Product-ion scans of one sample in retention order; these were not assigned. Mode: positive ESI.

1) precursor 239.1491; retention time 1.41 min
strong (>30%): 89.0589 133.0854 239.1480
medium (5-30%): 129.1037 134.0885 135.0553 141.0087 163.0751 177.1171 186.9328 192.0631 195.1190 203.9146 214.9315 218.0473 221.0670 224.1047 235.0726

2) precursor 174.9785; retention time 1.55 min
strong (>30%): 154.0547 156.9750 157.0988
medium (5-30%): 125.0029 135.9762 157.0461 157.9998 158.9707 163.1496

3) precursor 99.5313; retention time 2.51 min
strong (>30%): 80.9938 88.0250 97.0047

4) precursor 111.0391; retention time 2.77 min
strong (>30%): 90.5276 99.5310
medium (5-30%): 88.0262 88.5237 97.0268 98.5104 99.0120 99.7939 100.8001 108.5439

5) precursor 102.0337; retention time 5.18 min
strong (>30%): 79.0163 84.9595 88.0249 97.0298
medium (5-30%): 91.0270

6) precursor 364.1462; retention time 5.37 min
strong (>30%): 341.1336 359.1421
medium (5-30%): 158.9522 172.9437 190.9503 192.8769 192.9427 208.9686 210.8890 228.9005 305.1089 326.8717 344.8701 345.1221 345.1609 362.1422 362.2190 364.1460

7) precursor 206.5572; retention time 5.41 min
strong (>30%): 105.0335 197.0105
medium (5-30%): 106.0467 160.9931 161.9947 170.9619 172.9578 188.9805 195.0487 198.0127 204.0555
weak (<5%): 178.9977 179.0095

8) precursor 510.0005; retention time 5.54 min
strong (>30%): 165.0986 247.9295 498.4930 507.4891
medium (5-30%): 87.0480 91.0532 131.1111 165.0542 191.1304 293.1684 330.9131 335.8632 459.0339 476.8065 499.4943 501.0145 506.9791 508.4963

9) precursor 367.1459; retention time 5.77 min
strong (>30%): 287.1884 305.2009 367.1473
medium (5-30%): 207.0552 223.1366 225.1482 241.1521 243.1643 259.1582 261.1741 269.1783 277.1695 279.1880 288.1946 303.1819 306.2076 323.2116 349.1364

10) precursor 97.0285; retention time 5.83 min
strong (>30%): 97.0078 97.5250

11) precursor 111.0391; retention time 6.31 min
strong (>30%): 79.0173 88.0225 92.9468 100.0328 108.0114

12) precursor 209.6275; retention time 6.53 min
strong (>30%): 95.0895 149.0154 167.0249 189.1182 198.1216
medium (5-30%): 109.1016 110.1042 111.0813 123.1203 130.9985 137.1325 165.1002 171.1054 175.1471 181.1576 186.2325 191.1772 193.1980

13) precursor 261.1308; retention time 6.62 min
strong (>30%): 261.1316
weak (<5%): 157.9976 162.1031 178.9979 230.9044 233.0638 234.1977

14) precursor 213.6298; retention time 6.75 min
strong (>30%): 131.0016 149.0118 167.0226 193.1184 202.1227
medium (5-30%): 132.0426 135.1105 136.1200 150.0168 169.0304 169.1553 184.1054 187.9988 191.9435 193.1492 203.1203 208.0137 209.1344

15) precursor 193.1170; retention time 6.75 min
strong (>30%): 93.0231 93.0674 131.0053 149.0145 167.0242 174.9724 193.1171
medium (5-30%): 85.0690 112.9895 135.0417 140.9704 167.1545 175.1441 176.9793

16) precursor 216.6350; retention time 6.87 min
strong (>30%): 85.1165 131.0020 153.1285 163.1489 167.0264 175.9527 187.1134 190.0388 192.1202 193.0353 196.1248 199.0619 201.9428 205.1321 208.1273 209.0763
medium (5-30%): 109.0950 149.0085

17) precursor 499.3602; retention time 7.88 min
strong (>30%): 499.3633
medium (5-30%): 197.0497 217.1223 309.2745 322.8720 383.2562 385.2380 409.7480 438.3100 440.3240 479.0757 496.8291 497.3048 497.3604
weak (<5%): 125.0954 457.3181 496.3251 496.4040

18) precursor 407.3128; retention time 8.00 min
strong (>30%): 407.3169
medium (5-30%): 177.1673 294.0894 310.8160 340.8446 404.8465
weak (<5%): 81.8907 131.1742 141.9860 285.1306 348.2914 352.2989 365.1407

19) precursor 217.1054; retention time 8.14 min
strong (>30%): 217.1050
medium (5-30%): 173.1034 192.9049
weak (<5%): 88.0100

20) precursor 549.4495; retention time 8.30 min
strong (>30%): 93.0711 95.0860 109.1031 121.1038 163.1418 237.1706 269.2318 421.2543 528.0098 546.4773 547.4802 549.4473
medium (5-30%): 131.0903 166.9428 203.1790 355.2976 461.3990 483.7516

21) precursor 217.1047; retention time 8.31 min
strong (>30%): 217.1043
medium (5-30%): 200.9217
weak (<5%): 101.3972 139.4611

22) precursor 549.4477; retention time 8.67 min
strong (>30%): 270.2375 309.2815 547.0587 549.4460
medium (5-30%): 135.9717 140.0411 197.0803 208.9035 209.1491 298.3607 326.3401 346.7996 379.3130 483.7556 546.3223 546.4010 547.4028 547.4826

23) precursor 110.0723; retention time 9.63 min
strong (>30%): 110.0709
medium (5-30%): 93.0469

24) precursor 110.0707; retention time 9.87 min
strong (>30%): 110.0740
medium (5-30%): 93.5408 102.0401

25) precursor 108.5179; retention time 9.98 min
strong (>30%): 88.0014 89.9630 97.0275 98.0137
medium (5-30%): 90.9486 98.9408
weak (<5%): 90.0415

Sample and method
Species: Homo sapiens
MS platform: maXis
Study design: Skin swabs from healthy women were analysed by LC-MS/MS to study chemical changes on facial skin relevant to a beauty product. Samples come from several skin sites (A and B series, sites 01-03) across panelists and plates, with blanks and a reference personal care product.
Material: facial skin swab
Method: C18 reverse phase, ESI positive, maXis
Extract: ethanol-water 1:1
Clinical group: healthy
Title: Shiseido skin samples
